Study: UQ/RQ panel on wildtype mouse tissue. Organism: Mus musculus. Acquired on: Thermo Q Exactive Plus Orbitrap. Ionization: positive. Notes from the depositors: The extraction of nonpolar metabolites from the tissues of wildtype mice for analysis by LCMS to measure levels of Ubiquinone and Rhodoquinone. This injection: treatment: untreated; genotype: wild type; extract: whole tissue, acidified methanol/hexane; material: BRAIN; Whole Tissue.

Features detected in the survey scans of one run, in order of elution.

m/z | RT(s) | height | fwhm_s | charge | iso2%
621.444 | 542 | 2.9e4 | 2 | - | -
918.700 | 543 | 2.7e4 | 1 | - | -
615.586 | 543 | 8.9e4 | 2 | - | -
723.509 | 543 | 3.2e4 | 245 | - | -
856.583 | 543 | 2.7e4 | 12 | - | -
871.723 | 543 | 2.5e4 | 5 | - | -
774.551 | 544 | 2.7e4 | 6 | - | -
809.624 | 544 | 2.6e4 | 30 | - | -
701.408 | 545 | 6.8e4 | 1 | 1 | 21
686.436 | 545 | 3.7e4 | 96 | 1 | -
812.520 | 545 | 3.0e4 | 32 | - | -
753.556 | 545 | 3.1e4 | 5 | - | -
638.646 | 545 | 2.9e4 | 3 | - | -
812.499 | 546 | 3.7e4 | 3 | - | -
614.490 | 546 | 2.8e4 | 17 | - | -
822.438 | 546 | 2.5e4 | 7 | - | -
753.551 | 546 | 3.3e4 | 1 | - | -
885.696 | 546 | 3.1e4 | 1 | - | -
908.688 | 546 | 2.9e4 | 11 | - | -
910.699 | 546 | 4.3e4 | 47 | - | -
935.731 | 546 | 4.2e4 | 6 | - | -
912.730 | 546 | 3.6e4 | 9 | 1 | -
924.757 | 546 | 3.2e4 | 2 | - | -
915.694 | 546 | 2.7e4 | 11 | - | -
772.509 | 546 | 2.7e4 | 10 | - | -
938.731 | 546 | 2.5e4 | 9 | - | -
635.463 | 547 | 3.5e4 | 70 | - | -
833.593 | 547 | 2.9e4 | 5 | - | -
615.586 | 547 | 1.0e5 | 7 | - | -
611.619 | 547 | 3.5e4 | 9 | - | -
865.675 | 547 | 2.9e4 | 8 | - | -
936.726 | 547 | 2.8e4 | 6 | - | -
631.542 | 547 | 3.7e4 | 5 | 1 | -
884.678 | 547 | 2.5e4 | 4 | - | -
666.640 | 548 | 2.5e4 | 22 | - | -
808.486 | 549 | 6.1e4 | 1 | - | -
898.748 | 549 | 4.0e4 | 57 | - | -
924.756 | 549 | 3.5e4 | 10 | - | -
723.513 | 549 | 2.8e4 | 2 | - | -
890.646 | 549 | 2.8e4 | 21 | - | -
774.546 | 549 | 2.8e4 | 2 | - | -
625.400 | 549 | 2.5e4 | 22 | - | -
808.460 | 550 | 6.9e4 | 1 | - | -
621.440 | 550 | 3.2e4 | 17 | - | -
832.565 | 550 | 5.3e4 | 12 | - | -
808.486 | 550 | 6.3e4 | 2 | - | -
757.586 | 551 | 3.4e4 | 96 | - | -
611.633 | 551 | 2.9e4 | 2 | - | -
820.449 | 551 | 2.5e4 | 23 | - | -
918.705 | 552 | 3.6e4 | 38 | - | -
819.578 | 552 | 2.9e4 | 36 | - | -
870.715 | 552 | 2.8e4 | 5 | 1 | -
812.499 | 552 | 3.4e4 | 1 | 1 | -
731.575 | 553 | 2.6e4 | 2 | - | -
610.628 | 554 | 8.1e4 | 25 | - | -
915.695 | 554 | 2.8e4 | 13 | - | -
865.676 | 554 | 2.6e4 | 7 | - | -
615.586 | 554 | 8.6e4 | 1 | - | -
812.522 | 554 | 3.2e4 | 2 | - | -
808.462 | 554 | 7.0e4 | 4 | - | -
832.566 | 554 | 4.9e4 | 7 | - | -
907.679 | 554 | 4.6e4 | 92 | - | -
731.596 | 554 | 3.4e4 | 15 | - | -
642.512 | 554 | 3.0e4 | 202 | - | -
758.577 | 554 | 2.7e4 | 8 | - | -
803.464 | 554 | 2.5e4 | 17 | - | -
833.567 | 555 | 2.6e4 | 3 | - | -
799.546 | 555 | 2.5e4 | 5 | - | -
808.486 | 556 | 6.5e4 | 3 | - | -
774.555 | 556 | 3.0e4 | 7 | - | -
822.444 | 556 | 2.8e4 | 2 | - | -
865.675 | 556 | 2.8e4 | 13 | - | -
615.586 | 556 | 8.9e4 | 4 | - | -
701.411 | 556 | 2.9e4 | 4 | - | -
701.403 | 557 | 2.5e4 | 2 | - | -
748.544 | 558 | 3.6e4 | 55 | - | -
610.615 | 559 | 7.2e4 | 3 | 1 | -
808.487 | 559 | 6.9e4 | 1 | 1 | -
891.684 | 559 | 5.7e4 | 165 | - | -
898.745 | 559 | 4.7e4 | 2 | 1 | -
883.677 | 559 | 4.3e4 | 60 | - | -
937.723 | 559 | 4.0e4 | 5 | 1 | -
933.697 | 559 | 3.8e4 | 28 | - | -
870.716 | 559 | 3.5e4 | 17 | - | -
924.757 | 559 | 3.4e4 | 11 | - | -
868.699 | 559 | 3.3e4 | 40 | - | -
943.717 | 559 | 3.2e4 | 3 | - | -
833.594 | 559 | 3.2e4 | 12 | - | -
885.690 | 559 | 3.5e4 | 16 | 1 | -
870.719 | 559 | 2.7e4 | 6 | - | -
701.411 | 559 | 2.4e4 | 2 | - | -
615.573 | 560 | 9.3e4 | 3 | - | -
621.441 | 560 | 3.2e4 | 20 | - | -
615.586 | 560 | 8.2e4 | 1 | - | -
822.445 | 560 | 2.5e4 | 2 | - | -
833.567 | 561 | 3.1e4 | 2 | - | -
615.573 | 561 | 9.5e4 | 3 | - | -
611.619 | 561 | 3.2e4 | 4 | - | -
809.464 | 561 | 3.5e4 | 2 | - | -
881.646 | 562 | 2.7e4 | 13 | - | -
822.432 | 562 | 2.7e4 | 6 | - | -
774.558 | 563 | 2.7e4 | 2 | - | -
615.586 | 563 | 9.4e4 | 2 | - | -
915.695 | 563 | 2.9e4 | 6 | - | -
731.576 | 564 | 2.6e4 | 2 | - | -
611.632 | 564 | 3.2e4 | 2 | - | -
890.649 | 564 | 2.6e4 | 12 | - | -
615.573 | 564 | 9.3e4 | 4 | - | -
774.553 | 565 | 3.0e4 | 3 | - | -
821.432 | 566 | 4.1e4 | 26 | 1 | -
885.693 | 566 | 3.5e4 | 8 | - | -
621.435 | 566 | 2.8e4 | 1 | - | -
753.549 | 566 | 2.8e4 | 2 | - | -
832.566 | 566 | 4.6e4 | 6 | 1 | -
799.540 | 566 | 2.5e4 | 17 | - | -
748.543 | 567 | 3.8e4 | 7 | - | -
772.513 | 567 | 2.5e4 | 1 | - | -
820.449 | 568 | 2.5e4 | 2 | - | -
863.513 | 568 | 2.6e4 | 21 | - | -
774.560 | 568 | 3.0e4 | 1 | - | -
910.708 | 568 | 2.6e4 | 1 | - | -
832.566 | 568 | 5.1e4 | 9 | - | -
638.644 | 569 | 2.6e4 | 16 | - | -
809.467 | 569 | 3.9e4 | 2 | - | -
611.632 | 570 | 3.0e4 | 2 | - | -
611.620 | 570 | 3.3e4 | 5 | - | -
908.688 | 570 | 2.7e4 | 7 | - | -
748.541 | 571 | 3.8e4 | 9 | - | -
661.505 | 571 | 2.5e4 | 9 | - | -
777.570 | 571 | 3.3e4 | 10 | - | -
809.626 | 571 | 3.0e4 | 4 | - | -
614.489 | 571 | 2.6e4 | 25 | - | -
615.574 | 573 | 9.6e4 | 5 | - | -
898.749 | 574 | 3.3e4 | 8 | - | -
833.594 | 574 | 2.7e4 | 1 | - | -
909.695 | 574 | 7.5e4 | 85 | - | -
913.722 | 574 | 3.2e4 | 25 | - | -
933.703 | 574 | 2.8e4 | 1 | - | -
881.648 | 574 | 2.7e4 | 9 | - | -
822.431 | 574 | 2.7e4 | 3 | - | -
820.426 | 574 | 2.8e4 | 3 | - | -
809.465 | 574 | 4.1e4 | 2 | - | -
638.647 | 574 | 2.5e4 | 8 | - | -
912.735 | 575 | 2.7e4 | 2 | - | -
611.620 | 576 | 3.9e4 | 8 | - | -
813.528 | 576 | 2.7e4 | 1 | - | -
890.646 | 576 | 2.5e4 | 4 | - | -
924.759 | 576 | 2.8e4 | 10 | - | -
822.432 | 577 | 2.9e4 | 1 | - | -
701.409 | 577 | 3.3e4 | 12 | 1 | -
933.695 | 577 | 2.9e4 | 8 | - | -
884.675 | 577 | 2.7e4 | 3 | - | -
915.694 | 577 | 2.7e4 | 13 | 1 | -
748.546 | 577 | 3.4e4 | 1 | - | -
820.425 | 577 | 2.6e4 | 2 | - | -
833.572 | 579 | 3.3e4 | 2 | - | -
621.443 | 579 | 2.6e4 | 1 | - | -
943.716 | 579 | 2.5e4 | 8 | 1 | -
898.747 | 580 | 3.7e4 | 4 | - | -
912.729 | 580 | 2.6e4 | 21 | - | -
885.694 | 580 | 3.4e4 | 11 | - | -
808.463 | 580 | 9.0e4 | 22 | - | -
685.437 | 580 | 7.2e4 | 228 | - | -
621.439 | 581 | 3.0e4 | 2 | - | -
937.724 | 581 | 3.4e4 | 5 | - | -
610.628 | 581 | 9.8e4 | 19 | - | -
631.544 | 581 | 3.8e4 | 33 | - | -
638.652 | 581 | 3.6e4 | 2 | - | -
924.750 | 581 | 2.7e4 | 1 | - | -
621.419 | 582 | 2.8e4 | 1 | - | -
819.581 | 582 | 6.9e4 | 1 | - | -
857.585 | 582 | 5.6e4 | 2 | - | -
652.409 | 582 | 2.8e4 | 1 | - | -
817.561 | 582 | 1.1e5 | 1 | - | -
830.576 | 582 | 9.3e4 | 2 | - | -
608.388 | 582 | 4.5e4 | 1 | - | -
737.587 | 582 | 7.2e4 | 1 | - | -
613.621 | 582 | 6.3e4 | 2 | - | -
625.394 | 582 | 3.2e4 | 2 | - | -
632.634 | 582 | 2.8e4 | 1 | - | -
624.418 | 582 | 2.6e4 | 1 | - | -
985.632 | 582 | 1.1e5 | 1 | 1 | -
837.621 | 582 | 8.6e4 | 1 | - | -
724.529 | 582 | 7.7e4 | 3 | 1 | 36
954.783 | 582 | 7.7e4 | 1 | - | -
824.588 | 582 | 6.0e4 | 1 | - | -
698.430 | 582 | 5.7e4 | 2 | - | -
701.405 | 582 | 3.0e4 | 1 | - | -
633.580 | 582 | 2.7e4 | 1 | - | -
685.403 | 583 | 4.2e4 | 1 | - | -
761.972 | 583 | 3.8e4 | 1 | - | -
642.375 | 583 | 2.6e4 | 1 | - | -
906.448 | 583 | 1.1e5 | 2 | - | -
699.528 | 583 | 9.5e4 | 2 | - | -
921.379 | 583 | 9.4e4 | 1 | 1 | -
903.523 | 583 | 9.2e4 | 1 | - | -
819.489 | 583 | 9.1e4 | 1 | - | -
615.568 | 583 | 6.7e4 | 3 | - | -
764.151 | 583 | 6.7e4 | 1 | - | -
893.694 | 583 | 6.3e4 | 1 | - | -
764.979 | 583 | 4.2e4 | 1 | - | -
760.051 | 583 | 3.9e4 | 1 | - | -
738.502 | 583 | 1.1e5 | 3 | 1 | -
875.983 | 583 | 7.8e4 | 1 | - | -
902.761 | 583 | 5.7e4 | 1 | - | -
785.477 | 583 | 1.1e5 | 2 | - | -
656.569 | 583 | 1.0e5 | 2 | - | -
833.969 | 583 | 1.0e5 | 1 | - | -
796.017 | 583 | 9.6e4 | 3 | - | -
979.383 | 583 | 8.6e4 | 1 | - | -
908.487 | 583 | 7.7e4 | 1 | - | -
869.984 | 583 | 6.6e4 | 1 | - | -
923.945 | 583 | 6.5e4 | 1 | - | -
768.022 | 583 | 3.9e4 | 1 | - | -
669.416 | 583 | 3.4e4 | 1 | - | -
859.968 | 583 | 1.2e5 | 3 | - | -
960.362 | 583 | 1.0e5 | 2 | - | -
811.020 | 583 | 8.7e4 | 1 | - | -
925.449 | 583 | 6.7e4 | 1 | - | -
774.038 | 583 | 1.1e5 | 2 | - | -
895.928 | 583 | 9.0e4 | 1 | - | -
723.512 | 583 | 8.4e4 | 3 | - | -
610.739 | 583 | 7.8e4 | 2 | 2 | -
968.401 | 583 | 7.6e4 | 1 | - | -
719.546 | 583 | 7.5e4 | 2 | - | -
903.945 | 583 | 6.9e4 | 1 | - | -
760.358 | 583 | 6.6e4 | 2 | - | -
978.405 | 583 | 6.3e4 | 1 | - | -
700.540 | 583 | 5.5e4 | 3 | - | -
850.671 | 583 | 5.4e4 | 2 | - | -
625.404 | 583 | 3.6e4 | 1 | - | -
611.537 | 583 | 3.5e4 | 1 | - | -
650.429 | 583 | 3.1e4 | 1 | - | -
618.784 | 583 | 3.1e4 | 1 | - | -
884.999 | 583 | 1.1e5 | 1 | - | -
872.445 | 583 | 1.0e5 | 1 | - | -
912.452 | 583 | 9.1e4 | 1 | - | -
997.403 | 583 | 7.4e4 | 2 | - | -
982.403 | 583 | 7.1e4 | 2 | 1 | -
986.420 | 583 | 6.8e4 | 1 | - | -
886.970 | 583 | 6.3e4 | 1 | - | -
761.036 | 583 | 4.7e4 | 2 | - | -
933.427 | 583 | 1.2e5 | 2 | - | -
996.383 | 583 | 1.0e5 | 1 | - | -
787.002 | 583 | 9.8e4 | 2 | - | -
915.458 | 583 | 9.1e4 | 1 | - | -
907.944 | 583 | 8.7e4 | 2 | - | -
944.453 | 583 | 8.2e4 | 1 | - | -
924.939 | 583 | 7.8e4 | 2 | - | -
958.427 | 583 | 5.5e4 | 1 | - | -
952.411 | 583 | 1.1e5 | 2 | - | -
981.385 | 583 | 1.1e5 | 2 | - | -
904.464 | 583 | 9.1e4 | 2 | - | -
844.995 | 583 | 8.6e4 | 2 | - | -
895.941 | 583 | 8.5e4 | 1 | - | -
800.628 | 583 | 8.5e4 | 3 | - | -
786.019 | 583 | 7.8e4 | 3 | - | -
631.558 | 583 | 6.0e4 | 2 | - | -
619.303 | 583 | 4.5e4 | 2 | - | -
663.340 | 583 | 3.1e4 | 1 | - | -
928.441 | 584 | 1.1e5 | 1 | 3 | -
902.960 | 584 | 7.9e4 | 2 | - | -
888.980 | 584 | 7.0e4 | 2 | - | -
921.945 | 584 | 6.9e4 | 1 | - | -
910.950 | 584 | 6.4e4 | 1 | - | -
939.419 | 584 | 1.2e5 | 1 | - | -
742.571 | 584 | 1.1e5 | 2 | 1 | -
876.977 | 584 | 1.1e5 | 2 | - | -
949.580 | 584 | 1.1e5 | 1 | - | -
894.954 | 584 | 9.7e4 | 1 | - | -
893.965 | 584 | 8.6e4 | 1 | - | -
823.972 | 584 | 7.8e4 | 1 | - | -
926.946 | 584 | 6.5e4 | 1 | - | -
616.570 | 584 | 3.4e4 | 2 | - | -
832.998 | 584 | 1.1e5 | 3 | - | -
811.009 | 584 | 1.0e5 | 2 | - | -
951.402 | 584 | 1.0e5 | 1 | - | -
974.408 | 584 | 7.4e4 | 2 | - | -
994.403 | 584 | 7.2e4 | 1 | 1 | 103
919.949 | 584 | 6.6e4 | 1 | - | -
993.404 | 584 | 6.3e4 | 1 | - | -
743.448 | 584 | 5.8e4 | 2 | - | -
607.554 | 584 | 5.0e4 | 2 | - | -
664.464 | 584 | 3.7e4 | 1 | - | -
875.977 | 584 | 9.9e4 | 2 | - | -
906.958 | 584 | 7.3e4 | 1 | - | -
639.568 | 584 | 4.2e4 | 4 | - | -
606.639 | 584 | 2.8e4 | 1 | - | -
812.020 | 584 | 1.2e5 | 2 | - | -
871.969 | 584 | 1.2e5 | 2 | 2 | -
824.986 | 584 | 1.1e5 | 2 | - | -
717.560 | 584 | 1.0e5 | 3 | - | -
918.463 | 584 | 8.7e4 | 2 | - | -
912.942 | 584 | 8.1e4 | 1 | - | -
695.503 | 584 | 8.0e4 | 1 | - | -
903.956 | 584 | 7.9e4 | 2 | - | -
767.029 | 584 | 7.3e4 | 2 | - | -
983.402 | 584 | 7.0e4 | 1 | - | -
618.291 | 584 | 3.9e4 | 1 | - | -
886.953 | 584 | 1.1e5 | 1 | 2 | -
880.975 | 584 | 1.1e5 | 1 | - | -
916.954 | 584 | 9.2e4 | 2 | 1 | 82
885.971 | 584 | 9.0e4 | 1 | - | -
954.425 | 584 | 7.8e4 | 1 | - | -
914.953 | 584 | 7.7e4 | 2 | - | -
787.013 | 584 | 7.6e4 | 1 | - | -
927.951 | 584 | 5.5e4 | 1 | - | -
673.867 | 584 | 5.0e4 | 3 | 2 | -
626.203 | 584 | 4.9e4 | 4 | - | -
617.791 | 584 | 3.0e4 | 1 | - | -
909.939 | 584 | 1.2e5 | 1 | - | -
908.460 | 584 | 1.2e5 | 1 | - | -
795.552 | 584 | 1.1e5 | 1 | - | -
907.453 | 584 | 1.1e5 | 3 | - | -
760.299 | 584 | 1.1e5 | 8 | - | -
737.582 | 584 | 9.9e4 | 9 | - | -
881.971 | 584 | 9.8e4 | 2 | - | -
929.422 | 584 | 9.4e4 | 1 | - | -
779.018 | 584 | 8.2e4 | 3 | - | -
896.953 | 584 | 7.6e4 | 1 | - | -
773.033 | 584 | 6.9e4 | 2 | - | -
628.200 | 584 | 5.6e4 | 1 | - | -
780.034 | 584 | 5.5e4 | 2 | - | -
963.570 | 584 | 5.5e4 | 1 | - | -
735.711 | 584 | 3.9e4 | 3 | - | -
845.997 | 584 | 1.1e5 | 3 | - | -
836.978 | 584 | 1.0e5 | 1 | - | -
699.535 | 584 | 8.2e4 | 2 | - | -
889.968 | 584 | 7.3e4 | 2 | - | -
891.971 | 585 | 1.1e5 | 3 | - | -
915.443 | 585 | 1.1e5 | 1 | 2 | -
941.447 | 585 | 1.1e5 | 3 | - | -
939.435 | 585 | 1.0e5 | 2 | - | -
873.969 | 585 | 9.9e4 | 1 | - | -
912.963 | 585 | 8.4e4 | 2 | - | -
627.201 | 585 | 7.7e4 | 3 | - | -
905.951 | 585 | 7.2e4 | 1 | - | -
893.959 | 585 | 1.0e5 | 1 | - | -
913.944 | 585 | 1.0e5 | 2 | - | -
656.387 | 585 | 2.9e4 | 1 | - | -
860.972 | 585 | 1.1e5 | 3 | - | -
846.983 | 585 | 1.0e5 | 2 | - | -
911.457 | 585 | 8.9e4 | 1 | - | -
994.391 | 585 | 6.0e4 | 2 | - | -
618.790 | 585 | 3.5e4 | 1 | - | -
600.492 | 585 | 2.6e4 | 1 | - | -
901.967 | 585 | 6.1e4 | 1 | - | -
614.622 | 585 | 4.2e4 | 2 | - | -
819.017 | 585 | 7.6e4 | 3 | - | -
619.185 | 585 | 7.5e4 | 2 | - | -
815.014 | 585 | 6.8e4 | 3 | - | -
664.886 | 585 | 2.6e4 | 1 | - | -
915.457 | 585 | 6.4e4 | 9 | - | -
789.630 | 585 | 1.2e5 | 3 | - | -
931.472 | 585 | 9.1e4 | 2 | - | -
769.024 | 585 | 4.0e4 | 3 | - | -
928.773 | 585 | 7.4e4 | 3 | - | -
930.469 | 585 | 5.4e4 | 3 | - | -
898.480 | 586 | 9.0e4 | 9 | - | -
849.977 | 586 | 6.9e4 | 2 | - | -
805.570 | 586 | 6.9e4 | 1 | - | -
944.487 | 586 | 6.1e4 | 1 | - | -
843.982 | 586 | 5.4e4 | 2 | - | -
911.479 | 586 | 4.9e4 | 1 | - | -
875.984 | 586 | 4.8e4 | 1 | - | -
897.479 | 586 | 8.7e4 | 6 | - | -
860.636 | 586 | 8.3e4 | 1 | - | -
795.026 | 586 | 6.1e4 | 3 | - | -
830.996 | 586 | 6.0e4 | 2 | - | -
935.450 | 586 | 6.0e4 | 1 | - | -
913.470 | 586 | 5.6e4 | 1 | - | -
831.473 | 586 | 4.7e4 | 1 | - | -
767.026 | 586 | 3.5e4 | 1 | - | -
739.512 | 586 | 3.2e4 | 1 | - | -
743.563 | 586 | 3.0e4 | 1 | - | -
760.358 | 586 | 8.1e4 | 4 | - | -
838.974 | 586 | 7.1e4 | 2 | - | -
807.003 | 586 | 9.9e4 | 1 | - | -
865.996 | 586 | 6.4e4 | 2 | - | -
610.335 | 586 | 6.0e4 | 6 | - | -
813.025 | 586 | 5.7e4 | 1 | - | -
708.542 | 586 | 3.2e4 | 1 | - | -
854.990 | 586 | 6.1e4 | 1 | - | -
924.489 | 586 | 5.0e4 | 3 | - | -
605.644 | 586 | 2.5e4 | 1 | - | -
751.536 | 586 | 7.8e4 | 1 | - | -
932.465 | 586 | 6.7e4 | 3 | - | -
942.475 | 586 | 6.2e4 | 1 | - | -
909.500 | 586 | 5.4e4 | 1 | - | -
839.982 | 586 | 3.7e4 | 1 | - | -
917.458 | 586 | 8.2e4 | 3 | - | -
771.582 | 586 | 7.9e4 | 3 | - | -
902.495 | 586 | 7.5e4 | 1 | 1 | -
818.027 | 586 | 7.2e4 | 3 | - | -
879.493 | 586 | 7.2e4 | 1 | - | -
825.479 | 586 | 6.7e4 | 4 | - | -
629.542 | 586 | 5.5e4 | 1 | - | -
798.021 | 586 | 5.0e4 | 1 | - | -
817.020 | 586 | 4.4e4 | 1 | - | -
826.020 | 586 | 4.0e4 | 2 | - | -
